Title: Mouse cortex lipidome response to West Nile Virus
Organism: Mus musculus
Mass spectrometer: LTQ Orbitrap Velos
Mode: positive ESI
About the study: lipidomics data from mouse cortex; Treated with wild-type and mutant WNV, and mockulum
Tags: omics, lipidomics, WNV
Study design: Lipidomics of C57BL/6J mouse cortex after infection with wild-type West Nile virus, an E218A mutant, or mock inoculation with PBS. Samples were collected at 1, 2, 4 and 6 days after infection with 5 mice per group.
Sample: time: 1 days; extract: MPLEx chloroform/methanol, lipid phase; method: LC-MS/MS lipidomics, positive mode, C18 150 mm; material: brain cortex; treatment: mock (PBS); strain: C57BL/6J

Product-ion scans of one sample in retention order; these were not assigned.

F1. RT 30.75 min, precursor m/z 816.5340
{mz:392.3177 ab:3; mz:517.4839 ab:3; mz:631.6045 ab:4; mz:639.4246 ab:6; mz:657.5420 ab:6; mz:675.5616 ab:15; mz:716.7209 ab:6; mz:729.4142 ab:7; mz:737.5573 ab:10; mz:755.3402 ab:7; mz:757.4662 ab:2; mz:762.5436 ab:2; mz:773.5135 ab:10; mz:780.4727 ab:16; mz:798.5098 ab:100; mz:799.4553 ab:8}

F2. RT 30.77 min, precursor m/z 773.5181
{mz:208.0066 ab:2; mz:225.0578 ab:7; mz:226.0514 ab:3; mz:342.3208 ab:4; mz:548.2933 ab:6; mz:549.3369 ab:11; mz:551.2554 ab:3; mz:632.3663 ab:19; mz:650.4381 ab:11; mz:675.6034 ab:4; mz:729.3254 ab:5; mz:730.4613 ab:100; mz:755.6290 ab:4; mz:756.4723 ab:17}

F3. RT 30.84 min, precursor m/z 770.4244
{mz:206.0109 ab:4; mz:223.0107 ab:11; mz:341.2538 ab:4; mz:548.3331 ab:19; mz:629.4411 ab:18; mz:647.4327 ab:10; mz:711.4825 ab:2; mz:727.3669 ab:100; mz:728.1158 ab:3; mz:753.4336 ab:5}

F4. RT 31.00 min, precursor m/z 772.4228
{mz:207.9658 ab:3; mz:225.0427 ab:8; mz:341.3368 ab:3; mz:548.3611 ab:14; mz:550.3585 ab:3; mz:631.4064 ab:15; mz:649.4133 ab:12; mz:728.5023 ab:2; mz:729.4059 ab:100; mz:755.2343 ab:7}

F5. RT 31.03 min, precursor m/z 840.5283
{mz:95.0856 ab:4; mz:109.0646 ab:4; mz:117.0698 ab:4; mz:119.0855 ab:3; mz:131.0854 ab:3; mz:143.0849 ab:3; mz:147.0804 ab:3; mz:157.1012 ab:4; mz:171.1165 ab:3; mz:184.0731 ab:100; mz:207.9978 ab:14; mz:294.3152 ab:5; mz:310.3097 ab:6; mz:341.3044 ab:37; mz:392.2916 ab:4; mz:557.4208 ab:6; mz:655.5641 ab:5; mz:657.5072 ab:28; mz:663.4938 ab:3; mz:681.5054 ab:13; mz:699.5134 ab:17; mz:781.4989 ab:4}

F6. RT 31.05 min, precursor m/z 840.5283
{mz:183.9144 ab:5; mz:341.2783 ab:4; mz:449.2382 ab:6; mz:621.4078 ab:5; mz:622.4170 ab:6; mz:632.2466 ab:4; mz:655.5312 ab:5; mz:657.6337 ab:4; mz:681.6456 ab:10; mz:688.5272 ab:4; mz:695.6812 ab:5; mz:699.5210 ab:32; mz:708.4751 ab:4; mz:717.5304 ab:9; mz:740.6016 ab:6; mz:742.5873 ab:10; mz:779.4675 ab:5; mz:781.4904 ab:41; mz:786.6429 ab:5; mz:797.4910 ab:32; mz:804.5171 ab:21; mz:822.5016 ab:100}

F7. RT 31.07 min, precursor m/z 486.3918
{mz:204.0691 ab:3; mz:206.0293 ab:4; mz:208.0554 ab:3; mz:233.1377 ab:2; mz:234.9886 ab:12; mz:283.2901 ab:3; mz:328.9708 ab:3; mz:345.2450 ab:2; mz:346.2990 ab:7; mz:347.3444 ab:3; mz:363.1001 ab:5; mz:367.1997 ab:3; mz:393.2372 ab:4; mz:404.3032 ab:2; mz:423.3407 ab:45; mz:427.3598 ab:8; mz:441.3272 ab:100; mz:443.3327 ab:3; mz:468.2495 ab:26; mz:469.3878 ab:66; mz:470.4938 ab:10}

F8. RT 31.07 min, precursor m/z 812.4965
{mz:95.0854 ab:5; mz:109.1010 ab:3; mz:120.9659 ab:10; mz:131.0851 ab:3; mz:142.0260 ab:6; mz:184.0730 ab:100; mz:207.9977 ab:64; mz:313.2730 ab:19; mz:331.1900 ab:4; mz:339.2893 ab:4; mz:341.3041 ab:8; mz:393.2977 ab:3; mz:395.3154 ab:7; mz:437.3243 ab:3; mz:449.3600 ab:3; mz:605.5485 ab:16; mz:627.5339 ab:6; mz:629.4739 ab:24; mz:653.4785 ab:3; mz:671.4885 ab:11; mz:725.3744 ab:2; mz:753.4655 ab:9}

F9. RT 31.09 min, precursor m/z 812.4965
{mz:184.0986 ab:19; mz:208.0909 ab:9; mz:341.3489 ab:6; mz:463.2184 ab:7; mz:590.4562 ab:12; mz:605.6533 ab:9; mz:627.6022 ab:13; mz:629.4071 ab:6; mz:653.3624 ab:7; mz:670.6281 ab:7; mz:671.5123 ab:42; mz:689.1541 ab:12; mz:713.9438 ab:10; mz:714.7056 ab:15; mz:725.4675 ab:38; mz:741.7017 ab:6; mz:752.5231 ab:6; mz:753.4905 ab:83; mz:756.5048 ab:6; mz:769.4230 ab:57; mz:794.5533 ab:100; mz:795.5551 ab:14}

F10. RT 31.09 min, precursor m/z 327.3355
{mz:95.0856 ab:11; mz:97.1012 ab:5; mz:98.9842 ab:100; mz:105.0338 ab:10; mz:135.0801 ab:5; mz:137.0232 ab:28; mz:152.0623 ab:4; mz:153.0699 ab:24; mz:154.0730 ab:4; mz:160.1743 ab:4; mz:164.9199 ab:21; mz:171.0833 ab:5; mz:174.9913 ab:8; mz:215.0217 ab:6; mz:215.0702 ab:48; mz:216.0738 ab:5; mz:228.0945 ab:6; mz:229.1009 ab:6; mz:233.0357 ab:51; mz:234.0392 ab:5; mz:251.0468 ab:15; mz:310.3094 ab:8}

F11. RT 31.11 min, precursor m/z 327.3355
{mz:97.0058 ab:3; mz:133.0092 ab:5; mz:137.1397 ab:4; mz:146.1744 ab:4; mz:159.1823 ab:5; mz:175.0567 ab:8; mz:177.1682 ab:4; mz:203.0771 ab:7; mz:205.2435 ab:4; mz:213.1858 ab:3; mz:215.1301 ab:5; mz:239.1479 ab:6; mz:247.0210 ab:5; mz:250.9828 ab:100; mz:267.3311 ab:6; mz:271.1701 ab:16; mz:285.1578 ab:12; mz:291.3632 ab:8; mz:309.2758 ab:32; mz:310.2624 ab:12; mz:312.1992 ab:3; mz:317.7810 ab:8}

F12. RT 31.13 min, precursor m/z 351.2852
{mz:128.0045 ab:35; mz:177.0876 ab:33; mz:193.0811 ab:23; mz:210.1732 ab:43; mz:212.8693 ab:13; mz:219.2581 ab:10; mz:235.2709 ab:25; mz:239.0401 ab:51; mz:240.2583 ab:51; mz:251.2433 ab:13; mz:255.2719 ab:29; mz:279.0589 ab:18; mz:292.2730 ab:36; mz:295.1724 ab:48; mz:297.1633 ab:50; mz:306.1789 ab:39; mz:309.1899 ab:29; mz:316.3512 ab:46; mz:321.1799 ab:24; mz:323.2554 ab:11; mz:333.1734 ab:81; mz:334.2059 ab:100}

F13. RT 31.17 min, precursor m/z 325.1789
{mz:135.0665 ab:4; mz:142.1887 ab:4; mz:149.0814 ab:3; mz:153.0785 ab:4; mz:156.1172 ab:4; mz:157.1104 ab:3; mz:170.2063 ab:4; mz:184.1198 ab:3; mz:198.1996 ab:4; mz:199.1535 ab:4; mz:212.1556 ab:5; mz:226.0902 ab:7; mz:240.1649 ab:3; mz:254.3082 ab:3; mz:269.1284 ab:6; mz:281.2584 ab:6; mz:282.2829 ab:3; mz:289.3037 ab:44; mz:290.2202 ab:31; mz:307.2242 ab:100; mz:308.2204 ab:59; mz:308.9319 ab:5}

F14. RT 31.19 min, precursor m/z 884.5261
{mz:117.0697 ab:2; mz:124.9997 ab:3; mz:131.0857 ab:3; mz:155.0103 ab:3; mz:167.9795 ab:4; mz:184.0732 ab:100; mz:185.0768 ab:5; mz:186.0159 ab:3; mz:186.0783 ab:3; mz:341.3046 ab:25; mz:421.1956 ab:9; mz:508.2767 ab:9; mz:513.2370 ab:3; mz:535.2061 ab:3; mz:600.2310 ab:9; mz:699.5208 ab:3; mz:701.4632 ab:7; mz:701.5557 ab:3; mz:717.4460 ab:4; mz:796.4490 ab:14; mz:797.5070 ab:23; mz:866.4910 ab:8}

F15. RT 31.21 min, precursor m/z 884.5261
{mz:341.2967 ab:6; mz:421.2434 ab:5; mz:508.3343 ab:3; mz:524.3250 ab:3; mz:600.1982 ab:10; mz:681.5790 ab:5; mz:699.5029 ab:23; mz:701.4607 ab:3; mz:717.4552 ab:4; mz:743.6317 ab:3; mz:779.4766 ab:3; mz:786.6602 ab:3; mz:796.4990 ab:24; mz:797.4706 ab:38; mz:824.4733 ab:4; mz:825.4672 ab:26; mz:841.3965 ab:5; mz:848.5912 ab:13; mz:852.5922 ab:3; mz:866.4897 ab:74; mz:867.4832 ab:5; mz:884.5345 ab:100}

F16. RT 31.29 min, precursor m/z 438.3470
{mz:259.1728 ab:3; mz:260.1523 ab:2; mz:382.3365 ab:3; mz:391.3959 ab:2; mz:392.2523 ab:20; mz:393.2675 ab:100; mz:403.4236 ab:2; mz:420.3051 ab:26; mz:421.3414 ab:5}

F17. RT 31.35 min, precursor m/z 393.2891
{mz:113.1089 ab:7; mz:149.0319 ab:18; mz:150.0410 ab:25; mz:151.0494 ab:19; mz:155.0268 ab:4; mz:165.0854 ab:4; mz:169.0449 ab:5; mz:193.1238 ab:13; mz:197.2249 ab:7; mz:219.1231 ab:6; mz:220.1099 ab:4; mz:243.2859 ab:5; mz:261.0751 ab:5; mz:263.1316 ab:5; mz:279.0880 ab:5; mz:280.1474 ab:46; mz:281.2246 ab:14; mz:295.3010 ab:15; mz:335.2940 ab:5; mz:337.0638 ab:15; mz:357.4356 ab:11; mz:375.4338 ab:100}

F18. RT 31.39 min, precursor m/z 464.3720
{mz:95.0852 ab:6; mz:121.1026 ab:4; mz:122.9802 ab:9; mz:132.1246 ab:4; mz:138.0005 ab:8; mz:138.9990 ab:30; mz:140.0485 ab:4; mz:140.9908 ab:13; mz:164.0067 ab:89; mz:165.0016 ab:29; mz:171.1377 ab:27; mz:180.0252 ab:82; mz:181.0329 ab:51; mz:184.0731 ab:5; mz:235.0805 ab:5; mz:295.1781 ab:4; mz:326.8202 ab:4; mz:329.2421 ab:6; mz:329.8860 ab:4; mz:406.2504 ab:6; mz:407.2531 ab:7; mz:464.3777 ab:100}

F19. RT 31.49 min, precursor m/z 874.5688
{mz:227.0743 ab:5; mz:466.3826 ab:11; mz:521.2395 ab:6; mz:559.8551 ab:11; mz:568.2203 ab:10; mz:686.3807 ab:6; mz:689.6002 ab:64; mz:690.7361 ab:6; mz:715.4529 ab:7; mz:718.5372 ab:8; mz:733.1410 ab:11; mz:751.5022 ab:7; mz:775.5607 ab:5; mz:786.8425 ab:16; mz:787.4850 ab:40; mz:789.3436 ab:10; mz:815.6444 ab:19; mz:831.4792 ab:12; mz:838.4875 ab:10; mz:842.4911 ab:17; mz:856.4962 ab:100; mz:857.3712 ab:10}

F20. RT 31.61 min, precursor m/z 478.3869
{mz:124.9996 ab:85; mz:128.9534 ab:54; mz:134.0297 ab:18; mz:184.0734 ab:86; mz:242.1231 ab:22; mz:243.1346 ab:49; mz:244.1405 ab:46; mz:256.1422 ab:100; mz:257.1449 ab:96; mz:258.3180 ab:17; mz:309.7184 ab:19; mz:383.2801 ab:23; mz:396.8000 ab:21; mz:415.1404 ab:20; mz:434.8960 ab:18; mz:450.0698 ab:18; mz:460.3174 ab:32; mz:472.1672 ab:18}

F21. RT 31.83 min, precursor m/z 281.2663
{mz:135.1363 ab:8; mz:142.0959 ab:2; mz:151.1050 ab:6; mz:156.1637 ab:5; mz:165.1460 ab:5; mz:169.2073 ab:3; mz:179.1677 ab:9; mz:191.2457 ab:7; mz:193.2155 ab:3; mz:197.1306 ab:2; mz:212.1555 ab:4; mz:239.2533 ab:5; mz:245.1639 ab:6; mz:247.3003 ab:62; mz:263.2629 ab:14; mz:264.1667 ab:4; mz:265.2847 ab:100}

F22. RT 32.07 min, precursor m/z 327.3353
{mz:98.9842 ab:100; mz:153.0694 ab:22; mz:164.9200 ab:32; mz:174.9919 ab:21; mz:229.1003 ab:14; mz:233.0354 ab:42; mz:251.0474 ab:25; mz:256.2630 ab:68; mz:257.2655 ab:49}

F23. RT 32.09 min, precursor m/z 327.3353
{mz:99.0191 ab:2; mz:109.0245 ab:3; mz:128.9809 ab:4; mz:133.0117 ab:3; mz:174.9786 ab:11; mz:211.2045 ab:3; mz:215.0089 ab:3; mz:227.2026 ab:4; mz:239.0652 ab:2; mz:245.1378 ab:4; mz:250.9318 ab:100; mz:255.0618 ab:7; mz:267.0866 ab:11; mz:269.2198 ab:3; mz:281.2841 ab:26; mz:291.0583 ab:3; mz:292.2289 ab:3; mz:299.1804 ab:3; mz:309.2316 ab:31}

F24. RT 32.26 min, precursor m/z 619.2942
{mz:117.0099 ab:100; mz:147.0203 ab:10; mz:165.0308 ab:2; mz:305.0932 ab:10; mz:361.1558 ab:29; mz:417.2182 ab:12; mz:451.1069 ab:5; mz:507.1686 ab:8; mz:533.2211 ab:5; mz:563.2313 ab:6; mz:589.2830 ab:12; mz:619.2942 ab:81}

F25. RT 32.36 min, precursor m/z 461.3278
{mz:205.9779 ab:5; mz:208.0090 ab:7; mz:266.2578 ab:2; mz:322.2693 ab:35; mz:360.2214 ab:9; mz:378.2313 ab:25; mz:408.3203 ab:2; mz:443.2911 ab:75; mz:444.2740 ab:100}

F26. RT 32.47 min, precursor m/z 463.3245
{mz:208.0087 ab:5; mz:209.0179 ab:2; mz:210.0244 ab:6; mz:322.2968 ab:26; mz:323.2799 ab:12; mz:324.3152 ab:2; mz:361.2368 ab:3; mz:362.2250 ab:6; mz:378.2122 ab:2; mz:379.2532 ab:10; mz:380.2285 ab:17; mz:444.3490 ab:32; mz:445.3090 ab:100; mz:446.2565 ab:72; mz:446.9809 ab:3}

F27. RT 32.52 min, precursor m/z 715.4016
{mz:547.2150 ab:16; mz:603.2774 ab:100; mz:659.3404 ab:74; mz:715.4022 ab:54}

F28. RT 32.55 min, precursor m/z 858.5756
{mz:110.0212 ab:2; mz:120.9659 ab:9; mz:124.9993 ab:2; mz:184.0730 ab:100; mz:207.9976 ab:59; mz:651.5320 ab:9; mz:673.5151 ab:19; mz:771.4902 ab:4; mz:858.5786 ab:5}

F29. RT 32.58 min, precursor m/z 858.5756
{mz:184.0343 ab:10; mz:207.9729 ab:11; mz:506.3461 ab:2; mz:524.4069 ab:8; mz:651.6265 ab:21; mz:673.5276 ab:94; mz:691.6112 ab:4; mz:702.5344 ab:2; mz:717.8240 ab:4; mz:718.6085 ab:6; mz:760.6099 ab:13; mz:771.4689 ab:60; mz:799.7675 ab:3; mz:815.4946 ab:6; mz:822.6377 ab:10; mz:826.5117 ab:3; mz:840.5739 ab:100; mz:841.4025 ab:4}

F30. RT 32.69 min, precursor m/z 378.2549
{mz:163.0962 ab:18; mz:206.9494 ab:11; mz:226.1705 ab:9; mz:250.1753 ab:29; mz:266.1680 ab:12; mz:290.0159 ab:21; mz:292.9268 ab:83; mz:298.1440 ab:12; mz:299.0911 ab:11; mz:303.2580 ab:14; mz:308.2520 ab:45; mz:317.1413 ab:7; mz:334.3042 ab:20; mz:360.0783 ab:100; mz:361.2442 ab:62}

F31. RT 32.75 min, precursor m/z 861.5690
{mz:107.0491 ab:26; mz:120.9661 ab:18; mz:163.1113 ab:62; mz:164.1148 ab:18; mz:184.0730 ab:68; mz:207.9975 ab:74; mz:213.0912 ab:8; mz:219.1738 ab:65; mz:220.1772 ab:31; mz:486.2209 ab:12; mz:487.2267 ab:11; mz:499.2265 ab:10; mz:593.2628 ab:12; mz:655.5657 ab:16; mz:677.5535 ab:11; mz:679.4891 ab:19; mz:703.4865 ab:12; mz:721.4999 ab:100; mz:739.5144 ab:13; mz:775.5192 ab:43; mz:801.4700 ab:9; mz:819.4775 ab:32}

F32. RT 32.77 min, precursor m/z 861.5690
{mz:219.1458 ab:7; mz:486.2744 ab:11; mz:487.0966 ab:8; mz:498.2048 ab:13; mz:499.2681 ab:8; mz:592.2230 ab:71; mz:593.2294 ab:91; mz:640.5305 ab:10; mz:648.4058 ab:9; mz:649.4010 ab:16; mz:655.7457 ab:6; mz:677.6520 ab:22; mz:721.4822 ab:41; mz:739.5691 ab:22; mz:764.6112 ab:10; mz:775.5461 ab:54; mz:801.3992 ab:11; mz:802.8230 ab:6; mz:803.5966 ab:20; mz:819.3890 ab:100; mz:826.5348 ab:19; mz:844.4260 ab:50}

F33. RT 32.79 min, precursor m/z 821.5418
{mz:184.0515 ab:80; mz:185.0408 ab:9; mz:384.1761 ab:9; mz:385.1326 ab:6; mz:465.3730 ab:6; mz:509.9463 ab:6; mz:602.4066 ab:30; mz:603.2980 ab:61; mz:679.3833 ab:8; mz:680.5229 ab:67; mz:697.6747 ab:17; mz:698.6134 ab:21; mz:734.5270 ab:12; mz:740.8026 ab:6; mz:761.3385 ab:7; mz:762.4496 ab:10; mz:763.3123 ab:9; mz:777.4664 ab:30; mz:778.5245 ab:56; mz:789.4130 ab:7; mz:803.5220 ab:70; mz:821.5308 ab:100}

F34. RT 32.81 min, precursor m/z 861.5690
{mz:213.0243 ab:5; mz:219.1006 ab:3; mz:486.3065 ab:4; mz:498.2954 ab:12; mz:554.4065 ab:4; mz:590.4774 ab:2; mz:592.2402 ab:100; mz:643.5175 ab:4; mz:648.3101 ab:16; mz:676.6047 ab:4; mz:704.3246 ab:4; mz:720.4264 ab:4; mz:774.5709 ab:5; mz:799.5521 ab:2; mz:802.5869 ab:9; mz:818.5099 ab:6; mz:843.6171 ab:11; mz:844.6787 ab:2}

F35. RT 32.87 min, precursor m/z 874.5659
{mz:183.9759 ab:11; mz:341.3310 ab:10; mz:506.4216 ab:10; mz:524.4575 ab:16; mz:624.4114 ab:11; mz:652.3748 ab:10; mz:678.4064 ab:24; mz:688.4641 ab:12; mz:689.6400 ab:78; mz:690.2920 ab:12; mz:708.0348 ab:18; mz:746.5887 ab:12; mz:760.5476 ab:19; mz:786.8387 ab:17; mz:787.4926 ab:44; mz:814.3976 ab:11; mz:815.4659 ab:18; mz:831.6425 ab:10; mz:838.5403 ab:14; mz:842.5183 ab:20; mz:856.5769 ab:100; mz:857.7720 ab:13}

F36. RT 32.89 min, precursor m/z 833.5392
{mz:107.0491 ab:69; mz:122.1212 ab:2; mz:128.9548 ab:3; mz:142.9494 ab:2; mz:147.0803 ab:4; mz:150.1860 ab:2; mz:163.1114 ab:100; mz:184.0725 ab:13; mz:213.0910 ab:6; mz:219.1738 ab:79; mz:255.2969 ab:2; mz:272.2950 ab:2; mz:323.3117 ab:2; mz:334.1746 ab:3; mz:380.1813 ab:8; mz:384.8992 ab:2; mz:463.2219 ab:4; mz:486.2243 ab:4; mz:498.2199 ab:9; mz:546.2537 ab:4; mz:549.1545 ab:3}

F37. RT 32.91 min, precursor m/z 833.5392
{mz:281.0186 ab:3; mz:355.0309 ab:3; mz:549.2624 ab:6; mz:590.6172 ab:2; mz:592.2463 ab:100; mz:647.6495 ab:9; mz:648.3864 ab:84; mz:692.4962 ab:6; mz:704.2631 ab:43; mz:709.5441 ab:2; mz:735.5496 ab:14; mz:746.5129 ab:29; mz:747.6390 ab:6; mz:748.4825 ab:5; mz:770.5907 ab:3; mz:774.6534 ab:7; mz:775.4332 ab:5; mz:789.4542 ab:3; mz:790.4594 ab:18; mz:797.5891 ab:4; mz:802.6907 ab:2; mz:815.4452 ab:15}

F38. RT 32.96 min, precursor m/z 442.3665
{mz:129.9924 ab:4; mz:136.0267 ab:4; mz:205.2537 ab:3; mz:219.1385 ab:10; mz:257.2386 ab:5; mz:270.1266 ab:6; mz:274.2609 ab:5; mz:284.1511 ab:5; mz:296.0313 ab:6; mz:306.1653 ab:4; mz:312.9951 ab:80; mz:319.2035 ab:7; mz:357.8560 ab:14; mz:361.1186 ab:4; mz:369.2325 ab:100; mz:379.3189 ab:13; mz:382.8431 ab:5; mz:397.3307 ab:31; mz:407.2711 ab:6; mz:424.4433 ab:86; mz:425.4164 ab:51; mz:426.3685 ab:12}

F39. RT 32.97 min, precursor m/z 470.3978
{mz:109.0492 ab:25; mz:270.2164 ab:16; mz:313.2912 ab:26; mz:363.1067 ab:23; mz:368.3661 ab:32; mz:369.4112 ab:16; mz:383.3750 ab:20; mz:384.9210 ab:24; mz:385.9208 ab:20; mz:406.3699 ab:13; mz:407.3671 ab:40; mz:409.4665 ab:15; mz:411.2112 ab:15; mz:412.3809 ab:37; mz:413.3083 ab:14; mz:414.2219 ab:23; mz:425.4262 ab:95; mz:451.3914 ab:17; mz:452.4362 ab:100; mz:453.3453 ab:64; mz:454.0784 ab:14; mz:462.1589 ab:34}

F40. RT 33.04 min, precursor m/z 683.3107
{mz:291.3539 ab:2; mz:309.2240 ab:4; mz:339.3816 ab:3; mz:341.2358 ab:3; mz:484.3017 ab:2; mz:525.5118 ab:2; mz:563.4576 ab:4; mz:585.5126 ab:4; mz:609.5291 ab:2; mz:637.9235 ab:3; mz:638.9252 ab:2; mz:648.4982 ab:3; mz:664.6014 ab:6; mz:665.7209 ab:15; mz:666.3513 ab:100}

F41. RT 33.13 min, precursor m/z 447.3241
{mz:141.0662 ab:6; mz:228.1224 ab:6; mz:229.1810 ab:4; mz:233.0493 ab:5; mz:289.1519 ab:12; mz:429.2838 ab:100; mz:430.3049 ab:11; mz:431.1191 ab:4; mz:432.3052 ab:7}

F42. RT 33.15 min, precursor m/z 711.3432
{mz:496.6800 ab:13; mz:570.4900 ab:14; mz:587.2672 ab:14; mz:590.7970 ab:28; mz:609.4252 ab:15; mz:611.7089 ab:13; mz:613.0921 ab:28; mz:613.7811 ab:47; mz:626.1798 ab:100; mz:627.0078 ab:17; mz:631.3990 ab:16; mz:651.4415 ab:39; mz:652.7269 ab:13; mz:653.4303 ab:37; mz:655.2527 ab:17; mz:665.4296 ab:20; mz:666.4432 ab:44; mz:667.5907 ab:15; mz:675.3513 ab:27; mz:679.8237 ab:30; mz:692.6759 ab:51; mz:693.5524 ab:86}

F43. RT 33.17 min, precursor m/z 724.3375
{mz:335.3536 ab:6; mz:360.2125 ab:15; mz:365.3115 ab:11; mz:441.4055 ab:8; mz:492.7587 ab:9; mz:504.8114 ab:7; mz:532.3826 ab:8; mz:582.8214 ab:12; mz:583.5670 ab:26; mz:601.3223 ab:6; mz:603.4768 ab:12; mz:604.5365 ab:7; mz:605.4432 ab:7; mz:625.5087 ab:100; mz:626.5576 ab:55; mz:639.2455 ab:9; mz:664.5464 ab:7; mz:665.3920 ab:10; mz:679.9662 ab:9; mz:705.6829 ab:31; mz:706.5055 ab:23; mz:707.3882 ab:18}

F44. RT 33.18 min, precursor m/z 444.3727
{mz:97.0644 ab:53; mz:123.9276 ab:38; mz:128.9536 ab:100; mz:168.0733 ab:42; mz:218.8870 ab:38; mz:233.0826 ab:84; mz:258.0571 ab:43; mz:274.9121 ab:94; mz:296.0897 ab:39; mz:311.2943 ab:72; mz:374.6630 ab:46; mz:403.2517 ab:37; mz:410.2885 ab:40}

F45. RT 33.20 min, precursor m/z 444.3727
{mz:206.9967 ab:5; mz:259.2767 ab:4; mz:311.2964 ab:19; mz:313.9420 ab:4; mz:315.1564 ab:13; mz:321.3093 ab:7; mz:355.2086 ab:4; mz:356.3847 ab:5; mz:358.9541 ab:9; mz:360.1672 ab:13; mz:363.3233 ab:7; mz:370.1188 ab:19; mz:371.2644 ab:22; mz:374.0258 ab:5; mz:381.2534 ab:21; mz:384.6629 ab:10; mz:399.2996 ab:24; mz:409.3611 ab:14; mz:426.4111 ab:49; mz:427.3636 ab:100; mz:428.3140 ab:8; mz:429.1112 ab:25}

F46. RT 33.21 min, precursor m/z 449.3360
{mz:113.0357 ab:7; mz:128.9535 ab:16; mz:152.0877 ab:7; mz:183.9500 ab:6; mz:206.0529 ab:11; mz:224.0646 ab:25; mz:226.2533 ab:11; mz:235.0804 ab:54; mz:260.1996 ab:7; mz:261.8308 ab:6; mz:279.1253 ab:7; mz:335.7689 ab:7; mz:336.7559 ab:6; mz:352.3238 ab:7; mz:393.2859 ab:6; mz:401.7853 ab:7; mz:403.4765 ab:7; mz:431.3003 ab:100; mz:431.3873 ab:13; mz:432.2794 ab:11}

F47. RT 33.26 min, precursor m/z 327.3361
{mz:95.0850 ab:5; mz:98.9842 ab:100; mz:123.1166 ab:5; mz:128.9526 ab:5; mz:133.0866 ab:5; mz:153.0693 ab:18; mz:164.9204 ab:11; mz:174.9918 ab:20; mz:201.8151 ab:4; mz:215.0697 ab:6; mz:224.9762 ab:5; mz:229.1008 ab:6; mz:233.0360 ab:26; mz:251.0439 ab:9; mz:266.9834 ab:4}

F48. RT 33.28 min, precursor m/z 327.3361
{mz:88.1179 ab:2; mz:123.0629 ab:4; mz:174.9660 ab:7; mz:197.1988 ab:2; mz:215.1033 ab:2; mz:221.1990 ab:3; mz:237.1984 ab:2; mz:250.9578 ab:100; mz:255.1218 ab:3; mz:257.2434 ab:5; mz:267.2809 ab:16; mz:273.2800 ab:2; mz:280.2018 ab:3; mz:281.2560 ab:14; mz:283.3436 ab:3; mz:285.3226 ab:14; mz:291.1955 ab:8; mz:309.2031 ab:19; mz:310.2022 ab:6; mz:318.2849 ab:2}

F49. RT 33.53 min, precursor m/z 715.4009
{mz:547.2149 ab:17; mz:603.2773 ab:100; mz:659.3401 ab:34; mz:715.4014 ab:8}

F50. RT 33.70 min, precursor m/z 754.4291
{mz:205.9968 ab:6; mz:223.0451 ab:17; mz:264.0458 ab:5; mz:363.0880 ab:10; mz:443.1659 ab:8; mz:448.2458 ab:10; mz:456.3643 ab:2; mz:461.0506 ab:10; mz:466.2862 ab:6; mz:473.3917 ab:4; mz:532.3416 ab:16; mz:612.4902 ab:3; mz:613.4648 ab:14; mz:631.4550 ab:71; mz:655.6493 ab:2; mz:711.4575 ab:100; mz:712.1772 ab:3; mz:735.8801 ab:2; mz:736.5438 ab:9; mz:737.4852 ab:9}

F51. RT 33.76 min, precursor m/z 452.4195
{mz:128.9331 ab:6; mz:196.1070 ab:7; mz:199.0602 ab:7; mz:238.9998 ab:6; mz:254.2981 ab:9; mz:288.8070 ab:12; mz:325.2570 ab:6; mz:326.2666 ab:6; mz:367.0448 ab:12; mz:372.7055 ab:8; mz:380.4097 ab:15; mz:389.2950 ab:23; mz:391.9250 ab:19; mz:394.7230 ab:11; mz:396.3457 ab:11; mz:404.8596 ab:13; mz:406.2967 ab:22; mz:407.3936 ab:88; mz:410.3342 ab:6; mz:417.2478 ab:9; mz:434.3479 ab:100; mz:435.3577 ab:45}

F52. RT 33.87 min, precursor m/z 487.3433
{mz:206.0758 ab:3; mz:208.0109 ab:7; mz:292.2295 ab:3; mz:348.2966 ab:33; mz:386.2544 ab:8; mz:404.2532 ab:23; mz:469.3399 ab:67; mz:470.2957 ab:100; mz:471.2581 ab:6}

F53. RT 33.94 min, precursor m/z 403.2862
{mz:170.0045 ab:10; mz:198.1485 ab:3; mz:200.1483 ab:3; mz:205.9841 ab:23; mz:264.2124 ab:5; mz:320.1528 ab:52; mz:384.2837 ab:11; mz:385.3876 ab:7; mz:386.2180 ab:100}

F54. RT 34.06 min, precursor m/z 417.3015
{mz:170.0178 ab:9; mz:205.9884 ab:26; mz:212.1640 ab:3; mz:214.1487 ab:3; mz:278.2888 ab:3; mz:304.2014 ab:3; mz:305.2269 ab:2; mz:334.1846 ab:50; mz:399.2422 ab:2; mz:400.2740 ab:100}

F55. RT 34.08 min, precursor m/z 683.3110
{mz:375.1649 ab:2; mz:399.2403 ab:7; mz:400.2785 ab:2; mz:507.3733 ab:3; mz:527.1501 ab:2; mz:547.7202 ab:3; mz:584.5594 ab:6; mz:585.5866 ab:2; mz:593.6017 ab:3; mz:598.1254 ab:6; mz:601.7134 ab:3; mz:623.5309 ab:4; mz:638.3154 ab:9; mz:639.0068 ab:3; mz:640.0852 ab:3; mz:640.7856 ab:7; mz:661.4614 ab:3; mz:665.4677 ab:15; mz:666.3190 ab:100; mz:667.2912 ab:4}

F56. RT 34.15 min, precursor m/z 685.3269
{mz:309.2627 ab:5; mz:341.1201 ab:9; mz:342.0648 ab:15; mz:355.2002 ab:20; mz:355.9449 ab:16; mz:426.6859 ab:4; mz:429.1512 ab:62; mz:430.0277 ab:100; mz:446.0700 ab:8; mz:534.3124 ab:4; mz:564.6910 ab:4; mz:565.6229 ab:4; mz:596.7471 ab:4; mz:599.8663 ab:7; mz:606.6036 ab:5; mz:612.4769 ab:9; mz:621.6063 ab:6; mz:641.1525 ab:7; mz:642.4130 ab:17; mz:652.2774 ab:4; mz:667.3129 ab:29; mz:668.3504 ab:15}

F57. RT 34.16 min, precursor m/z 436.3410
{mz:97.1358 ab:5; mz:98.9841 ab:100; mz:149.0232 ab:26; mz:154.1223 ab:10; mz:154.1585 ab:18; mz:155.1268 ab:6; mz:155.8975 ab:8; mz:169.0518 ab:6; mz:171.1486 ab:16; mz:172.1673 ab:7; mz:210.9493 ab:13; mz:212.9477 ab:9; mz:224.0691 ab:7; mz:241.1774 ab:8; mz:259.9411 ab:5; mz:362.2654 ab:5; mz:368.7091 ab:6; mz:418.2858 ab:9}

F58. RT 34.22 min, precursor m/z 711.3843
{mz:199.0121 ab:37; mz:279.2020 ab:33; mz:377.4057 ab:32; mz:402.9475 ab:33; mz:431.3006 ab:31; mz:499.5037 ab:25; mz:541.4875 ab:25; mz:573.5103 ab:23; mz:587.5450 ab:35; mz:588.3483 ab:31; mz:591.5353 ab:33; mz:612.7046 ab:34; mz:613.7407 ab:70; mz:622.4362 ab:30; mz:623.7635 ab:38; mz:627.0503 ab:35; mz:650.4955 ab:27; mz:651.3336 ab:55; mz:653.2767 ab:100; mz:666.4346 ab:92; mz:692.4305 ab:43; mz:693.6890 ab:49}

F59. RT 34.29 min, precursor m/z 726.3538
{mz:285.2738 ab:4; mz:370.3342 ab:2; mz:392.2391 ab:5; mz:419.2082 ab:3; mz:475.3401 ab:3; mz:584.5117 ab:6; mz:585.7576 ab:5; mz:605.5839 ab:6; mz:606.9438 ab:3; mz:609.5838 ab:2; mz:626.5582 ab:2; mz:627.5732 ab:100; mz:628.6540 ab:56; mz:641.2074 ab:3; mz:642.2579 ab:2; mz:662.7732 ab:3; mz:680.4451 ab:3; mz:682.7930 ab:3; mz:707.6892 ab:9; mz:708.6194 ab:8; mz:710.7723 ab:4; mz:712.8729 ab:3}

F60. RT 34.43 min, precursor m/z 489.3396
{mz:169.9664 ab:2; mz:207.9700 ab:5; mz:209.9880 ab:5; mz:348.2731 ab:30; mz:349.2890 ab:14; mz:350.2955 ab:3; mz:387.2583 ab:3; mz:388.2919 ab:7; mz:405.2404 ab:9; mz:406.2516 ab:21; mz:470.3559 ab:30; mz:471.3166 ab:100; mz:472.2919 ab:87; mz:473.3018 ab:16}
